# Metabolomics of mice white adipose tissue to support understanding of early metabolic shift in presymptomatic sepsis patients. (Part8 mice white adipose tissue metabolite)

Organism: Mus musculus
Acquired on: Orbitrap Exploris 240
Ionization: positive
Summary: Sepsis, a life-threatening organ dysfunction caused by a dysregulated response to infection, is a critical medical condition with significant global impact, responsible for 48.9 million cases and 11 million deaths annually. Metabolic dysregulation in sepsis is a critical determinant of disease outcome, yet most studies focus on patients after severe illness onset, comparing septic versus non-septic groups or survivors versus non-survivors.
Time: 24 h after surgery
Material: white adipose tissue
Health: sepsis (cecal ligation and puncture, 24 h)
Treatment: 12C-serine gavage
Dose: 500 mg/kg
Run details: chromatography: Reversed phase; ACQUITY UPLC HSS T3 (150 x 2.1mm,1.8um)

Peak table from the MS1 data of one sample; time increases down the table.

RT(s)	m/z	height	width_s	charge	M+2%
689	153.127	6.9e4	25	-	-
689	203.107	6.5e4	10	-	-
689	617.385	6.0e4	5	-	-
689	361.222	5.8e4	15	-	-
690	554.409	1.7e5	24	-	-
690	492.364	8.0e4	5	-	-
690	177.956	7.3e4	9	-	-
690	70.073	6.6e4	9	-	-
691	538.539	8.0e4	9	-	-
691	609.881	7.3e4	9	-	-
691	200.165	5.6e4	7	-	-
691	97.101	7.5e4	10	-	-
692	470.351	7.2e4	14	-	-
692	716.437	7.1e4	4	-	-
692	313.310	6.7e4	3	-	-
692	481.891	6.3e4	7	-	-
692	106.086	6.1e4	20	-	-
692	96.044	6.1e4	5	-	-
692	237.185	5.8e4	10	-	-
692	135.969	5.8e4	10	-	-
692	150.112	5.6e4	18	-	-
693	553.407	5.0e5	26	-	-
693	639.398	7.1e4	10	-	-
693	253.180	6.1e4	3	-	-
693	144.066	8.1e4	30	-	-
693	225.185	7.2e4	9	-	-
693	556.442	6.8e4	14	-	-
693	207.159	5.7e4	7	-	-
693	163.112	5.5e4	6	-	-
694	469.296	8.1e4	7	-	-
694	114.055	6.2e4	5	-	-
694	447.283	5.7e4	7	-	-
695	103.075	9.7e4	9	-	-
695	564.359	7.5e4	9	-	-
695	103.050	7.5e4	41	-	-
695	434.852	7.3e4	7	-	-
695	172.170	6.3e4	3	-	-
695	365.303	6.2e4	5	-	-
695	760.463	6.8e4	22	-	-
695	113.096	6.2e4	9	-	-
695	89.964	5.9e4	5	-	-
696	477.301	8.5e4	40	-	-
696	168.102	6.5e4	20	-	-
696	125.032	6.5e4	12	-	-
696	328.011	5.6e4	8	-	-
697	257.248	7.5e4	10	-	-
697	315.134	7.4e4	26	-	-
697	470.812	7.2e4	12	-	-
697	129.048	6.9e4	17	-	-
697	196.126	5.7e4	6	-	-
697	535.335	9.1e4	39	-	-
697	617.385	8.0e4	18	-	-
697	67.054	6.9e4	13	-	-
697	521.773	6.8e4	24	-	-
697	343.296	6.8e4	7	-	-
697	719.704	6.6e4	5	-	-
697	300.290	6.5e4	19	-	-
698	371.363	2.7e5	7	-	-
698	340.358	2.0e5	24	-	-
698	313.310	8.1e4	8	-	-
698	174.962	8.0e4	82	-	-
698	834.615	7.4e4	6	-	-
698	587.868	7.2e4	14	-	-
698	503.799	7.2e4	18	-	-
698	267.231	6.5e4	18	-	-
699	87.083	4.6e5	4	-	-
699	87.085	2.0e5	5	-	-
699	446.801	8.7e4	13	-	-
699	255.158	7.6e4	28	-	-
699	469.295	7.5e4	6	-	-
699	522.753	6.5e4	7	-	-
699	761.588	5.4e4	5	-	-
699	438.379	5.6e5	9	-	-
699	255.232	4.2e5	6	1	-
699	272.258	2.1e5	7	-	-
699	237.221	1.5e5	5	-	-
699	377.326	1.5e5	11	-	-
699	277.214	1.3e5	7	-	-
699	579.361	1.2e5	32	-	-
699	624.236	8.5e4	25	-	-
699	481.890	6.1e4	5	-	-
700	339.251	1.1e5	5	-	-
700	631.393	7.1e4	20	-	-
700	243.195	6.8e4	14	-	-
700	791.592	6.7e4	3	-	-
700	96.044	6.4e4	12	-	-
700	337.932	5.9e4	7	-	-
700	195.101	5.8e4	7	-	-
701	246.178	7.5e4	41	-	-
701	187.096	6.8e4	4	-	-
701	267.268	6.5e4	13	-	-
701	549.507	5.9e4	9	-	-
701	315.253	5.1e5	5	1	-
701	427.378	2.2e5	37	-	-
701	449.360	1.1e5	33	-	-
701	213.160	8.2e4	15	-	-
701	197.117	7.3e4	42	-	-
701	183.174	6.8e4	37	-	-
701	347.125	6.8e4	5	-	-
701	172.170	6.4e4	7	-	-
702	129.091	7.2e4	8	-	-
702	73.969	6.4e4	7	-	-
702	225.185	5.5e4	9	-	-
703	115.039	1.4e5	8	-	-
703	747.567	8.8e4	7	-	-
703	538.539	7.0e4	17	-	-
703	84.044	8.5e4	162	-	-
703	200.165	5.8e4	5	-	-
704	402.358	1.1e5	20	-	-
704	241.180	8.3e4	11	-	-
704	185.154	6.3e4	15	-	-
704	233.175	6.3e4	6	-	-
704	260.194	6.2e4	10	-	-
704	285.206	6.0e4	16	-	-
704	623.387	5.7e4	8	-	-
705	428.381	7.1e4	17	-	-
705	230.183	7.0e4	16	-	-
705	244.227	6.0e4	21	-	-
705	155.047	5.7e4	4	-	-
705	371.101	3.3e5	6	1	-
705	393.298	2.5e5	12	1	-
705	257.247	8.2e4	9	-	-
705	153.127	7.9e4	22	-	-
705	148.097	6.8e4	20	-	-
705	70.073	5.9e4	9	-	-
705	309.241	5.2e4	4	-	-
706	537.149	1.4e5	5	1	-
706	270.315	1.1e5	8	-	-
706	388.342	9.4e4	10	-	-
706	653.407	5.6e4	12	-	-
707	444.405	8.5e4	33	-	-
707	311.164	1.1e5	5	-	-
707	573.358	8.5e4	30	-	-
707	467.301	8.1e4	5	-	-
707	73.969	6.1e4	7	-	-
708	658.510	5.5e5	7	-	-
708	517.778	9.2e4	113	-	-
708	287.269	6.6e4	16	-	-
708	135.969	5.7e4	8	-	-
709	337.932	5.9e4	9	-	-
709	483.816	5.4e4	7	-	-
709	369.384	2.5e5	8	-	-
709	359.243	7.7e4	11	-	-
709	207.174	6.3e4	20	-	-
709	700.426	6.2e4	7	-	-
710	694.496	1.4e5	7	-	-
710	313.310	6.8e4	3	-	-
710	440.268	6.4e4	7	-	-
710	415.211	6.3e4	14	-	-
710	365.303	5.8e4	5	-	-
711	701.409	1.0e5	111	-	-
711	193.970	8.2e4	28	-	-
711	615.487	2.1e5	7	-	-
711	271.206	1.0e5	14	-	-
711	297.242	9.1e4	16	-	-
712	528.768	8.8e4	171	-	-
712	533.340	6.4e4	13	-	-
712	428.378	6.0e4	5	-	-
712	510.400	5.5e4	5	-	-
712	195.101	5.3e4	6	-	-
713	730.532	1.2e5	9	-	-
713	565.855	1.0e5	20	-	-
713	564.359	7.6e4	10	-	-
713	489.314	7.0e4	11	-	-
713	543.842	8.2e4	67	-	-
713	67.054	5.6e4	5	-	-
714	686.505	1.7e5	8	-	-
714	472.780	8.8e4	140	-	-
714	135.080	6.8e4	9	-	-
714	181.987	5.6e4	4	-	-
714	527.434	2.3e5	7	-	-
714	87.085	9.1e4	6	-	-
714	631.393	7.6e4	5	-	-
714	246.178	7.2e4	6	-	-
714	233.175	6.6e4	5	-	-
715	348.274	1.1e5	5	-	-
715	551.345	8.0e4	9	-	-
715	684.203	6.8e4	10	-	-
715	129.048	6.8e4	7	-	-
715	595.372	6.7e4	11	-	-
715	268.227	6.0e4	3	-	-
715	192.008	5.8e4	13	-	-
716	377.229	2.3e5	5	-	-
716	237.221	6.7e4	3	-	-
716	270.279	1.6e5	7	-	-
716	609.380	8.6e4	47	-	-
716	237.185	7.2e4	14	-	-
716	376.820	7.2e4	12	-	-
716	518.812	7.0e4	14	-	-
716	687.508	5.8e4	4	-	-
717	483.408	1.9e5	9	-	-
717	267.268	8.1e4	34	-	-
718	184.133	6.5e4	20	-	-
718	200.164	9.3e4	9	-	-
718	253.180	8.1e4	82	-	-
718	288.290	6.6e4	6	-	-
718	97.101	6.4e4	4	-	-
718	142.086	5.7e4	6	-	-
719	300.290	3.9e5	6	1	-
719	642.479	2.3e5	9	1	-
